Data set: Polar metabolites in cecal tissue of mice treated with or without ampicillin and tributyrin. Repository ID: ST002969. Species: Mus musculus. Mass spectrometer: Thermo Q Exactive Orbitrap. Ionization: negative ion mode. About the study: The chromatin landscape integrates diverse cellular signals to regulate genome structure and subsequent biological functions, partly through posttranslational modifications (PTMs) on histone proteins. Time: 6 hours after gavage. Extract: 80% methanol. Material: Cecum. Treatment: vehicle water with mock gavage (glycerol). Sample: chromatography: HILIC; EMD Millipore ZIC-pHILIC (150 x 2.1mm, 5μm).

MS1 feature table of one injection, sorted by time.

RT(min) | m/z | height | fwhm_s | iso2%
7.58 | 91.030 | 3.3e5 | 10 | -
7.58 | 66.010 | 1.7e5 | 10 | -
7.58 | 61.008 | 1.6e5 | 19 | -
7.58 | 69.009 | 1.1e5 | 10 | -
7.58 | 93.009 | 1.0e5 | 12 | -
7.58 | 161.083 | 5.6e4 | 12 | -
7.58 | 177.078 | 4.4e4 | 19 | -
7.64 | 115.040 | 1.9e5 | 25 | -
7.64 | 84.991 | 8.4e4 | 65 | -
7.71 | 175.025 | 4.6e4 | 23 | -
7.71 | 515.302 | 1.6e5 | 27 | -
7.74 | 251.056 | 8.4e4 | 19 | -
7.74 | 133.014 | 6.9e4 | 88 | -
7.74 | 294.993 | 4.4e4 | 19 | -
7.77 | 296.617 | 1.4e5 | 17 | -
7.77 | 181.072 | 6.9e4 | 23 | -
7.77 | 93.009 | 5.0e4 | 14 | -
7.77 | 60.931 | 4.5e4 | 17 | -
7.78 | 559.230 | 7.3e4 | 17 | 7
7.84 | 301.202 | 5.1e4 | 23 | -
7.87 | 115.040 | 2.6e5 | 29 | -
7.87 | 159.030 | 1.2e5 | 27 | -
7.87 | 112.040 | 5.0e4 | 86 | -
7.88 | 464.171 | 4.8e4 | 13 | -
7.90 | 91.030 | 2.9e5 | 10 | -
7.90 | 121.052 | 2.6e5 | 12 | -
7.90 | 131.036 | 2.0e5 | 19 | -
7.90 | 133.052 | 1.9e5 | 12 | -
7.90 | 72.994 | 1.9e5 | 27 | -
7.90 | 61.008 | 1.5e5 | 19 | -
7.90 | 157.052 | 1.4e5 | 13 | -
7.90 | 93.010 | 1.2e5 | 8 | -
7.90 | 90.010 | 1.2e5 | 15 | -
7.90 | 81.046 | 8.9e4 | 35 | -
7.90 | 173.083 | 8.8e4 | 17 | -
7.90 | 175.062 | 8.8e4 | 19 | -
7.90 | 198.078 | 8.4e4 | 13 | -
7.90 | 107.038 | 6.7e4 | 21 | -
7.90 | 220.061 | 5.7e4 | 19 | -
7.90 | 108.040 | 5.2e4 | 10 | -
